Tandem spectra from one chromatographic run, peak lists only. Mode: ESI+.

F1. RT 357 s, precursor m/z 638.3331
369.352 [100], 621.311 [71], 496.337 [36], 445.373 [22], 638.336 [18], 509.188 [18], 184.072 [15], 565.259 [9], 478.334 [6], 445.296 [5]

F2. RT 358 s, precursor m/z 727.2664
705.592 [100], 668.499 [74], 184.073 [68], 544.506 [31], 146.981 [3], 522.525 [3]

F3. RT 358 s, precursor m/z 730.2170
184.073 [100], 727.574 [34], 185.076 [26], 668.501 [15], 544.510 [8], 712.585 [7], 705.592 [5], 728.265 [5], 124.999 [3]

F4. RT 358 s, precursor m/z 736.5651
184.073 [100], 732.557 [63], 736.569 [36], 124.999 [4]

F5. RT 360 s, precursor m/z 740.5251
717.592 [100], 740.531 [100], 599.504 [78], 184.073 [44]

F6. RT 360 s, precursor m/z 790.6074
732.554 [100], 754.537 [44], 790.597 [42], 184.072 [18], 740.523 [10], 599.498 [8], 695.458 [8], 369.350 [7], 571.470 [5], 717.590 [5]

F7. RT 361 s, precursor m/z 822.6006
812.578 [100], 822.599 [62], 627.532 [33], 764.558 [24], 184.072 [20], 792.568 [18], 732.552 [16], 734.560 [9], 629.510 [6], 790.594 [6]

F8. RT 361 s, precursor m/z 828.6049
769.478 [100], 645.484 [82], 822.598 [10], 770.567 [9], 623.501 [9], 812.577 [7], 825.906 [5], 764.561 [4], 146.981 [3]

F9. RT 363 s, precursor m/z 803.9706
706.596 [100], 184.074 [35], 745.480 [7], 621.485 [6], 185.077 [6], 783.571 [3]

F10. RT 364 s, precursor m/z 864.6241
806.571 [100], 864.626 [23], 184.073 [12], 810.592 [11]

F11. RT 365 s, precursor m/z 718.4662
184.073 [100], 185.075 [40], 700.584 [12], 716.306 [6], 125.000 [5]

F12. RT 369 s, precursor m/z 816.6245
758.570 [100], 184.073 [50], 782.572 [37], 816.620 [21]

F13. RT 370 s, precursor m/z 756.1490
184.070 [100], 185.079 [13]

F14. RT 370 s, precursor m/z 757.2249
184.074 [100], 185.075 [10], 124.996 [5]

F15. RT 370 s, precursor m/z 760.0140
184.073 [100], 185.075 [36], 125.000 [7], 186.077 [6], 757.154 [4], 86.097 [3]

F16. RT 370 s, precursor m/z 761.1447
184.073 [100], 185.076 [32], 759.576 [23], 186.077 [18]

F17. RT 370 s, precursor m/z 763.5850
761.581 [100], 184.073 [28], 763.585 [24], 185.076 [12], 186.077 [10]

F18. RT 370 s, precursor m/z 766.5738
766.566 [100], 761.580 [77], 763.586 [41], 758.570 [36], 184.072 [36], 625.510 [34], 624.505 [5], 186.078 [4], 185.078 [3], 623.505 [3]

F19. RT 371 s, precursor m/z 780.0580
766.569 [100], 761.581 [47], 721.475 [46], 758.571 [46], 625.512 [45], 597.484 [35], 763.583 [26], 184.073 [24], 575.504 [8], 759.573 [6]

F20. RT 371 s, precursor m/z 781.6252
184.074 [100], 721.480 [91], 597.485 [85], 766.566 [63], 758.568 [59], 722.484 [55], 598.489 [44], 761.582 [26], 575.505 [23], 625.511 [21]

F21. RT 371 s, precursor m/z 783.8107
184.073 [100], 185.075 [33], 781.078 [10], 781.564 [6], 125.000 [5], 780.556 [3]

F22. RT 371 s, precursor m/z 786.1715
783.575 [100], 184.073 [90], 185.076 [25], 186.077 [7], 784.577 [6]

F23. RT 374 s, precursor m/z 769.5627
758.570 [100], 184.073 [45], 756.581 [32], 759.573 [27], 721.479 [15], 597.486 [12], 185.077 [4], 722.483 [3], 575.504 [3]

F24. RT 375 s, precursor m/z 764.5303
579.535 [100], 764.535 [91], 623.505 [57], 754.577 [12], 731.605 [6]

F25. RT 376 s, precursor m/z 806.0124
792.592 [100], 747.496 [56], 184.074 [52], 623.503 [47], 784.585 [20], 601.518 [11], 785.589 [8], 146.982 [6], 651.530 [5], 786.593 [4]

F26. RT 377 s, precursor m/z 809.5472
184.073 [100], 185.076 [27], 807.013 [10], 125.000 [4]

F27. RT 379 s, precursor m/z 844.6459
820.586 [100], 786.593 [53], 184.072 [25], 844.641 [17], 785.587 [7]

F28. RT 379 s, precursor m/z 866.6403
808.587 [100], 786.592 [57], 820.586 [33], 866.642 [25], 184.072 [20], 844.634 [15], 785.591 [7]

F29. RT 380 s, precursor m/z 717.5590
576.506 [100], 579.536 [68], 184.073 [10], 575.503 [8]

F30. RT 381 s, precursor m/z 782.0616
184.073 [100], 772.588 [74], 721.482 [4]

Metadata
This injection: method: QTOF positive mode; run type: pooled QC
Data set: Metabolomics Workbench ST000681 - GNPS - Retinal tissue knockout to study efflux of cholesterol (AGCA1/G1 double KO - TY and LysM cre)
